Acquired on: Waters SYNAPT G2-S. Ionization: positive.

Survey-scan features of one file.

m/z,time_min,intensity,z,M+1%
238.144,2.22,2.3e3,-,-
193.086,2.22,1.8e3,-,-
152.108,2.22,1.6e3,-,-
265.105,2.22,1.6e3,-,-
207.101,2.22,1.6e3,-,-
123.081,2.22,1.4e3,-,-
251.125,2.22,1.4e3,-,-
170.118,2.22,1.3e3,-,-
189.112,2.22,1.1e3,-,-
387.126,2.22,1.1e3,-,-
211.096,2.22,9.6e2,-,-
328.211,2.22,8.8e2,-,-
253.144,2.22,7.6e2,-,-
179.070,2.22,6.9e2,-,-
1083.644,2.22,5.8e2,-,-
229.121,2.22,5.2e2,-,-
133.102,2.24,3.4e3,-,-
193.123,2.24,2.9e3,-,-
176.108,2.24,2.5e3,-,-
251.127,2.24,2.2e3,-,-
225.161,2.24,2.0e3,-,-
689.168,2.24,1.6e3,-,-
211.132,2.24,1.6e3,-,-
175.112,2.24,1.2e3,-,-
181.050,2.24,9.1e2,-,-
255.121,2.24,8.6e2,-,-
220.098,2.24,6.7e2,-,-
133.065,2.24,5.7e2,-,-
132.081,2.24,5.4e2,-,-
250.144,2.25,5.3e3,-,-
373.149,2.25,3.6e3,-,-
223.095,2.25,2.8e3,-,-
160.076,2.25,2.5e3,-,-
197.117,2.25,2.4e3,-,-
307.115,2.25,1.9e3,-,-
316.122,2.25,1.3e3,-,-
297.168,2.25,1.2e3,-,-
290.141,2.25,7.9e2,-,-
359.164,2.25,4.8e2,-,-
215.084,2.27,3.5e3,-,-
